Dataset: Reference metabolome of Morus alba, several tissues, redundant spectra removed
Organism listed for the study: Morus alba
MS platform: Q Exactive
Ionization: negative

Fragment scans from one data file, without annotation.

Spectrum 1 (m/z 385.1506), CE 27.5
59.0125; 100 | 71.0125; 10 | 85.0283; 4 | 113.0233; 5 | 121.0648; 9 | 148.0519; 7 | 163.0756; 5

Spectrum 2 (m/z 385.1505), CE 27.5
59.0125; 100 | 71.0126; 11 | 73.0282; 4 | 89.0231; 6 | 101.0231; 5 | 179.1070; 8

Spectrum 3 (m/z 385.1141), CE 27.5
59.0125; 5 | 71.0126; 6 | 89.0232; 5 | 121.0284; 8 | 149.0234; 43 | 152.0106; 7 | 163.0395; 7 | 164.0470; 29 | 179.0707; 12 | 193.0136; 21 | 208.0371; 42 | 223.0607; 100 | 224.0642; 7

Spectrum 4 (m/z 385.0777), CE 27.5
57.0333; 12 | 59.0126; 9 | 71.0126; 4 | 85.0283; 100 | 87.0078; 4 | 93.0337; 7 | 129.0187; 8 | 147.0290; 9 | 149.0237; 8 | 173.0446; 7 | 191.0194; 21 | 191.0555; 20 | 209.0296; 14

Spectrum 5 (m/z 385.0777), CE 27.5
59.0125; 8 | 67.0176; 5 | 71.0125; 7 | 72.9918; 5 | 85.0282; 8 | 87.0074; 6 | 93.0333; 34 | 95.0489; 5 | 109.0283; 8 | 111.0442; 6 | 121.0285; 19 | 123.0079; 4 | 123.0441; 6 | 135.0438; 5 | 137.0234; 15 | 139.0392; 21 | 149.0235; 41 | 155.0339; 5 | 164.0468; 8 | 165.0187; 8 | 167.0340; 31 | 173.0447; 100 | 191.0553; 49 | 193.0135; 29 | 208.0370; 6 | 211.0242; 10 | 223.0608; 13 | 223.0961; 5

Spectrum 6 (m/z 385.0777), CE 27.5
59.0125; 4 | 67.0176; 4 | 72.9918; 4 | 85.0283; 12 | 87.0076; 9 | 93.0334; 38 | 109.0284; 7 | 111.0442; 6 | 121.0285; 15 | 137.0235; 16 | 139.0392; 22 | 149.0235; 30 | 165.0187; 6 | 167.0342; 13 | 173.0446; 21 | 191.0555; 100 | 192.0588; 5 | 193.0135; 26 | 211.0241; 4 | 385.0771; 14

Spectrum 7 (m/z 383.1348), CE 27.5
57.0332; 32 | 121.0285; 29 | 179.0706; 100 | 180.0740; 5 | 221.0814; 9

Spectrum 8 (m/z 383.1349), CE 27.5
57.0332; 6 | 59.0125; 5 | 109.0284; 8 | 121.0285; 100 | 135.0443; 5 | 179.0706; 41

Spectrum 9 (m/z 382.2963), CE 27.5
59.0125; 100

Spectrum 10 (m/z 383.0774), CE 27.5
121.0285; 100 | 191.0344; 8 | 225.0555; 7 | 295.0610; 10 | 311.0924; 14 | 313.0717; 20 | 339.0876; 14 | 383.0768; 18

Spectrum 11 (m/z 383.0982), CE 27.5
59.0125; 100 | 93.0334; 5 | 137.0235; 11

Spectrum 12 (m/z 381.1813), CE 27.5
57.9283; 2 | 59.0125; 7 | 71.0489; 3 | 78.9578; 11 | 96.9587; 2 | 97.0648; 2 | 97.9321; 2 | 119.0491; 3 | 121.1013; 5 | 123.0803; 2 | 125.0961; 4 | 137.0969; 3 | 152.9950; 18 | 171.1020; 7 | 185.1179; 9 | 209.1185; 5 | 217.0029; 3 | 245.1904; 3 | 273.1886; 2 | 286.9531; 2 | 291.1963; 17 | 305.2120; 7 | 307.1922; 8 | 313.1797; 2 | 323.2228; 16 | 324.2252; 3 | 363.7127; 2 | 381.1813; 100

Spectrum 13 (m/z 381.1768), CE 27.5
59.0125; 100 | 71.0126; 4 | 177.0186; 25 | 191.0550; 4 | 279.1456; 4

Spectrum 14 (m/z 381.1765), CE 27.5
59.0125; 100 | 71.0126; 10 | 89.0233; 4 | 101.0232; 5 | 175.0866; 8 | 177.0182; 12 | 191.0560; 7 | 203.0814; 6

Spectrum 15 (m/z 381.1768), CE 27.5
59.0125; 100 | 71.0126; 6 | 163.0396; 9 | 177.0186; 16 | 191.0556; 9

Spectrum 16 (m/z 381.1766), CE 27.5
59.0126; 100 | 69.7019; 6

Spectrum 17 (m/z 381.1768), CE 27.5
59.0125; 100 | 177.0185; 8

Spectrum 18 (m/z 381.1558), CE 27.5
108.0206; 7 | 109.0285; 9 | 121.0286; 9 | 177.0913; 100 | 178.0949; 6

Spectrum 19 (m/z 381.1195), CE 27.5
57.0333; 5 | 59.0126; 11 | 70.0358; 4 | 71.0126; 100 | 83.0126; 5 | 85.0282; 13 | 89.0233; 5 | 89.0596; 14 | 95.0126; 4 | 113.0234; 16 | 121.0285; 96 | 176.9511; 8 | 233.1023; 9 | 237.0769; 11 | 291.0877; 5 | 381.1191; 46

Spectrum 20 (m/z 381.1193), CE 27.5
57.0333; 6 | 59.0125; 10 | 70.0356; 5 | 71.0126; 100 | 83.0126; 6 | 85.0282; 14 | 89.0232; 5 | 89.0595; 14 | 113.0233; 14 | 121.0284; 91 | 176.9512; 7 | 233.1031; 8 | 237.0761; 10 | 291.0882; 5 | 381.1190; 43

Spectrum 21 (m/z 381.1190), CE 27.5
57.0332; 4 | 59.0125; 26 | 71.0125; 100 | 73.0283; 11 | 83.0126; 16 | 85.0282; 17 | 87.0440; 7 | 89.0233; 7 | 89.0595; 13 | 95.0126; 6 | 101.0232; 13 | 113.0233; 20 | 121.0284; 35 | 125.0234; 6 | 161.0443; 4 | 233.1026; 20 | 237.0761; 4 | 381.1192; 38

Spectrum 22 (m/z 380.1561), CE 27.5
59.0125; 27 | 71.0126; 49 | 71.0490; 5 | 85.0281; 4 | 88.0391; 5 | 89.0229; 10 | 99.0442; 4 | 101.0233; 13 | 113.0233; 4 | 119.0338; 4 | 128.0708; 3 | 146.0813; 71 | 147.0851; 3 | 308.1342; 8 | 380.1560; 100

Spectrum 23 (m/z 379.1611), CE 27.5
59.0125; 100 | 135.0443; 10

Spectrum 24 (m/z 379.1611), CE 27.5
59.0125; 100 | 101.0233; 5 | 135.0441; 14

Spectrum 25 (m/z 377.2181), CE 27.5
59.0125; 100 | 71.0126; 18 | 73.0282; 5 | 85.0282; 9 | 89.0231; 6 | 101.0232; 15 | 113.0233; 8 | 161.0447; 9 | 335.2076; 17

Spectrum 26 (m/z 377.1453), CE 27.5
59.0125; 53 | 71.0126; 23 | 85.0283; 5 | 89.0232; 21 | 101.0232; 11 | 113.0235; 7 | 119.0338; 9 | 135.0806; 5 | 153.0912; 49 | 197.0813; 100 | 198.0848; 5 | 377.1447; 15

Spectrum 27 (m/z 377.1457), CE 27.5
59.0125; 55 | 71.0126; 25 | 85.0284; 5 | 89.0232; 23 | 101.0234; 9 | 113.0235; 8 | 119.0339; 9 | 135.0806; 5 | 153.0913; 53 | 197.0813; 100 | 198.0849; 5 | 377.1446; 14

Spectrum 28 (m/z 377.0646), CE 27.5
59.0125; 4 | 135.0442; 100 | 136.0474; 4 | 179.0344; 6 | 197.0814; 7 | 297.0978; 6 | 341.0877; 16

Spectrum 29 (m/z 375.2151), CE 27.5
59.0125; 39 | 121.1012; 25 | 171.1018; 62 | 207.0995; 5 | 231.2112; 5 | 275.2015; 100 | 276.2056; 9 | 278.1135; 11 | 293.2122; 74 | 294.2149; 8 | 315.1940; 40 | 359.1825; 4 | 375.2139; 20

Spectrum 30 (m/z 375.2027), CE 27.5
59.0125; 100 | 71.0126; 8 | 89.0230; 4 | 101.0233; 5 | 113.0231; 4 | 176.0396; 4

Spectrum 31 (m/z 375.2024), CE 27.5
58.0048; 3 | 59.0125; 51 | 71.0125; 29 | 72.9919; 2 | 83.0126; 2 | 85.0282; 7 | 89.0232; 23 | 95.0125; 3 | 101.0232; 19 | 113.0233; 11 | 119.0339; 9 | 195.1383; 12 | 213.1494; 4 | 375.2022; 100

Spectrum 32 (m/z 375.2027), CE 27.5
59.0125; 100 | 71.0126; 8 | 89.0230; 4 | 101.0233; 5 | 113.0231; 4 | 176.0396; 4

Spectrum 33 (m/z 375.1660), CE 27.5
55.0175; 6 | 57.0331; 5 | 59.0125; 100 | 71.0125; 58 | 72.9918; 7 | 73.0282; 13 | 83.0125; 8 | 85.0282; 27 | 87.0076; 6 | 89.0231; 42 | 95.0127; 6 | 99.0076; 6 | 101.0232; 49 | 113.0234; 22 | 119.0339; 23 | 161.0443; 7 | 173.0448; 6 | 177.0917; 9 | 179.0552; 6 | 255.0885; 7 | 357.1553; 26 | 375.1656; 87

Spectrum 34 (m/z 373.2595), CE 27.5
57.0334; 2 | 59.0125; 3 | 69.0331; 1 | 71.0126; 1 | 73.0281; 1 | 97.0646; 1 | 109.0646; 1 | 111.0802; 1 | 113.0238; 1 | 123.0805; 2 | 125.0961; 4 | 127.1120; 3 | 137.0965; 2 | 139.0754; 1 | 141.0911; 1 | 143.1068; 1 | 153.0907; 1 | 153.1276; 1 | 155.1070; 2 | 171.1020; 15 | 172.1058; 1 | 185.1182; 2 | 201.1124; 1 | 213.1128; 1 | 327.2183; 1 | 355.2496; 2 | 371.2438; 1 | 373.2595; 100

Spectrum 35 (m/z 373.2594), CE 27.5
57.0333; 3 | 59.0126; 5 | 69.0333; 1 | 71.0126; 1 | 73.0283; 1 | 85.0283; 1 | 89.0233; 1 | 97.0646; 2 | 101.0231; 1 | 111.0804; 1 | 113.0233; 1 | 123.0805; 3 | 125.0962; 1 | 127.1116; 1 | 135.0441; 1 | 137.0963; 1 | 139.1119; 2 | 141.0912; 1 | 155.1068; 1 | 171.1021; 5 | 185.1176; 9 | 201.1120; 1 | 213.1126; 1 | 214.1202; 1 | 327.2165; 1 | 355.2491; 2 | 371.2437; 1 | 373.2596; 100

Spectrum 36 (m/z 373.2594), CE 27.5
57.0332; 3 | 59.0125; 4 | 69.0333; 1 | 71.0125; 1 | 73.0282; 1 | 83.0490; 1 | 85.0284; 1 | 93.0336; 1 | 95.0490; 1 | 97.0649; 1 | 111.0806; 1 | 121.0284; 1 | 123.0804; 1 | 125.0963; 3 | 127.1119; 3 | 135.0446; 1 | 137.0964; 2 | 141.0914; 1 | 153.0911; 1 | 155.1069; 2 | 171.1018; 13 | 229.1442; 1 | 230.1521; 1 | 327.2179; 1 | 355.0818; 1 | 355.2476; 2 | 371.2444; 1 | 373.2597; 100

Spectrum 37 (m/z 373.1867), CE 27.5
59.0125; 100 | 71.0125; 5

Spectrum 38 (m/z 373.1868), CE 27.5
59.0125; 100 | 71.0126; 6 | 101.0232; 5 | 331.1769; 4

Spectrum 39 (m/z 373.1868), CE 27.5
59.0125; 100 | 71.0125; 15 | 73.0282; 7 | 85.0283; 7 | 101.0232; 13 | 113.0233; 8 | 161.0447; 7 | 171.1017; 5 | 215.1280; 6 | 331.1759; 17

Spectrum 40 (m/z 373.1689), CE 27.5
63.9611; 62 | 79.9560; 100 | 80.9639; 37 | 119.9876; 4 | 171.1018; 8 | 173.0632; 9 | 189.0583; 46 | 201.1126; 9 | 293.2120; 4 | 355.1571; 6 | 373.1687; 31

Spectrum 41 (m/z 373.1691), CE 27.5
63.9611; 12 | 79.9561; 100 | 80.9639; 19 | 96.9589; 8 | 171.1018; 8 | 189.0583; 9 | 275.2014; 11 | 293.2122; 11 | 373.1687; 38

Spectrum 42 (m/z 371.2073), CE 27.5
55.0176; 8 | 57.0333; 8 | 59.0125; 65 | 71.0126; 100 | 73.0282; 30 | 83.0126; 14 | 85.0283; 43 | 87.0075; 4 | 89.0232; 26 | 95.0126; 7 | 99.0076; 12 | 101.0232; 80 | 113.0233; 39 | 119.0339; 10 | 143.0341; 5 | 159.0291; 8 | 161.0447; 39 | 209.1543; 9 | 371.2072; 26

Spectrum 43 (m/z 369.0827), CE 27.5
67.0176; 4 | 85.0283; 4 | 87.0073; 6 | 93.0334; 24 | 123.0443; 26 | 133.0285; 9 | 173.0447; 39 | 177.0186; 10 | 191.0555; 100 | 192.0593; 5 | 195.0292; 19 | 369.0825; 23

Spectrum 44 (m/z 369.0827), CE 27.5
59.0125; 14 | 67.0177; 6 | 71.0125; 7 | 85.0282; 13 | 87.0075; 5 | 93.0334; 31 | 105.0337; 4 | 111.0441; 7 | 123.0442; 33 | 133.0285; 22 | 137.0234; 5 | 151.0392; 38 | 155.0340; 4 | 173.0447; 100 | 174.0479; 4 | 177.0185; 16 | 191.0555; 61 | 195.0293; 31 | 369.0847; 7

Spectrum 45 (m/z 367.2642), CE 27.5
133.0649; 11 | 149.0962; 88 | 150.0996; 4 | 205.1592; 51 | 295.1697; 4 | 367.2641; 100

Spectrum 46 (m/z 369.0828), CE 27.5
59.0125; 11 | 67.0176; 4 | 71.0126; 9 | 73.0282; 8 | 85.0282; 11 | 87.0075; 8 | 93.0334; 30 | 101.0233; 5 | 111.0440; 6 | 123.0442; 38 | 133.0283; 8 | 147.0443; 41 | 151.0389; 5 | 173.0447; 31 | 177.0187; 8 | 191.0555; 100 | 192.0588; 5 | 195.0291; 14 | 369.0827; 21

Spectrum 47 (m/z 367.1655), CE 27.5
59.0124; 7 | 69.0331; 3 | 75.0074; 6 | 96.9591; 2 | 119.0857; 11 | 125.0965; 2 | 127.1115; 3 | 137.0962; 11 | 171.1020; 49 | 172.1056; 3 | 183.1013; 3 | 185.1178; 11 | 193.0839; 2 | 201.1126; 4 | 207.0990; 9 | 213.1124; 3 | 229.0484; 2 | 229.1961; 3 | 273.1860; 5 | 291.1961; 13 | 309.2071; 50 | 310.2121; 5 | 313.1787; 8 | 367.1657; 100

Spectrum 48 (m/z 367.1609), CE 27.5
59.0125; 100 | 71.0126; 9 | 85.0283; 7 | 89.0232; 5 | 93.0333; 15 | 101.0231; 7 | 113.0235; 4 | 121.0286; 10 | 122.0365; 7 | 134.0364; 27 | 137.0233; 6 | 139.0393; 6 | 149.0236; 17 | 154.0264; 4 | 173.0447; 21 | 191.0554; 26 | 193.0139; 9 | 193.0497; 26 | 194.0207; 5 | 265.1284; 5

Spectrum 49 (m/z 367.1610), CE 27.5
59.0125; 44 | 71.0125; 33 | 73.0282; 13 | 83.0125; 7 | 85.0282; 20 | 89.0232; 6 | 93.0331; 5 | 99.0076; 6 | 101.0232; 37 | 113.0234; 12 | 119.0491; 12 | 149.0233; 4 | 161.0446; 17 | 163.0393; 10 | 191.0553; 13 | 235.1183; 100 | 236.1218; 6 | 367.1608; 7

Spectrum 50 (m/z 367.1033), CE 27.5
59.0124; 4 | 93.0331; 4 | 111.0076; 5 | 119.0491; 100 | 120.0525; 4 | 163.0392; 75

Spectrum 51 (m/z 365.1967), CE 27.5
70.9144; 8 | 89.0231; 5 | 121.1015; 27 | 122.1044; 4 | 171.1018; 55 | 231.2096; 7 | 269.0681; 5 | 275.2016; 100 | 276.2053; 11 | 276.2751; 5 | 293.2123; 41
